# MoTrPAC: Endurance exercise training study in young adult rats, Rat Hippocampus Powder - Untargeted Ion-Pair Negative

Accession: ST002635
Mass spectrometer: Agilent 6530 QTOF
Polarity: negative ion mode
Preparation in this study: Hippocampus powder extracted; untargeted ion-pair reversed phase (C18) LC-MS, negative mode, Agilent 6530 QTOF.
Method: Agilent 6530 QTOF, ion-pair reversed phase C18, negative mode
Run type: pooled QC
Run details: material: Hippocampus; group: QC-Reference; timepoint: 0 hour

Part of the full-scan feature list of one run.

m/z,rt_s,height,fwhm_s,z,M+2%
999.109,76,4.6e3,4,-,-
876.094,76,3.3e3,3,-,-
124.008,77,4.5e4,6,-,-
249.022,77,1.2e4,6,-,-
499.052,77,1.2e4,5,1,19
506.126,77,1.1e4,5,1,16
79.958,77,5.5e3,6,-,-
793.193,77,3.3e3,4,-,-
880.151,77,2.7e3,6,-,-
286.061,78,1.0e4,5,1,-
630.121,78,3.9e3,4,-,-
411.075,78,3.9e3,5,-,-
661.106,78,3.8e3,4,1,-
762.209,78,3.6e3,4,-,-
887.223,78,3.5e3,4,-,-
637.195,78,3.4e3,4,-,-
505.108,78,2.9e3,5,-,-
755.136,78,2.6e3,5,-,-
278.982,79,2.4e4,5,1,6
367.106,79,2.1e4,5,1,-
366.109,79,5.3e3,4,-,-
547.170,79,4.3e3,3,-,-
432.130,79,3.4e3,5,-,-
543.164,79,3.3e3,6,-,-
555.156,80,6.7e3,4,-,-
554.160,80,4.6e3,5,-,-
116.929,93,1.0e4,24,-,-
111.021,102,3.0e3,9,-,-
638.973,121,2.9e3,13,1,47
556.971,124,3.0e3,20,-,-
151.026,133,5.6e3,15,1,-
374.157,142,4.2e3,8,-,-
589.318,142,2.8e3,7,-,-
605.159,142,2.6e3,15,-,-
671.323,142,2.5e3,8,-,-
518.246,143,3.7e3,8,1,-
283.164,143,3.5e3,8,-,-
436.242,143,3.4e3,8,-,-
612.202,143,3.2e3,8,-,-
430.222,143,3.2e3,7,-,-
512.225,143,3.2e3,8,1,-
441.153,143,3.0e3,10,-,-
289.184,143,2.8e3,5,-,-
594.229,143,2.8e3,8,-,-
600.249,143,2.8e3,9,-,-
523.157,143,2.7e3,13,-,-
243.062,144,4.4e3,9,-,-
529.176,144,2.5e3,11,-,-
130.945,145,3.2e3,21,-,-
487.132,145,3.0e3,9,-,-
447.172,146,2.9e3,11,-,-
534.085,147,2.6e3,23,-,-
955.973,165,3.9e3,3,-,-
980.016,166,7.0e4,4,1,10
1037.930,166,2.2e4,4,1,8
1079.940,166,4.5e3,8,1,-
1051.947,166,4.0e3,6,1,-
158.939,207,4.1e3,39,-,-
245.971,219,3.4e3,8,-,-
146.046,220,6.4e3,10,-,-
116.929,227,5.5e3,13,-,-
183.016,258,2.5e3,11,-,-
158.939,276,5.9e3,60,-,-
116.929,278,4.3e3,12,-,-
487.100,293,5.2e3,8,1,-
547.121,295,4.1e3,13,1,-
648.200,328,1.2e4,6,1,-
748.125,338,4.0e3,7,-,-
648.200,339,4.6e4,7,1,8
730.202,339,5.1e3,7,1,-
439.044,340,4.4e3,6,-,-
586.099,340,2.9e3,6,1,-
102.976,353,4.7e3,15,-,-
632.205,356,2.9e3,5,1,-
194.946,358,3.9e3,7,-,-
292.923,358,3.5e3,5,-,-
744.759,359,2.8e3,6,-,-
134.895,360,2.4e4,12,-,-
136.892,361,8.5e3,14,-,-
135.895,361,2.8e3,10,-,-
955.972,374,1.1e4,25,-,-
957.970,378,3.7e3,27,-,-
1010.027,384,5.8e3,10,1,8
531.063,389,2.9e3,9,1,-
419.049,390,3.0e3,8,-,-
89.025,391,3.5e3,15,-,-
201.038,395,3.8e3,6,-,-
116.929,397,5.3e3,12,-,-
130.945,397,4.6e3,13,-,-
980.017,399,1.1e5,4,1,4
955.972,399,2.4e4,4,1,38
1051.947,399,1.1e4,4,1,11
1037.931,399,1.1e4,5,1,-
982.998,399,3.2e3,5,-,-
103.041,406,2.9e3,7,-,-
513.087,407,2.6e3,7,-,-
475.110,408,6.0e3,5,-,-
431.084,408,5.0e3,5,-,-
601.140,408,4.8e3,4,1,-
481.128,408,4.7e3,4,-,-
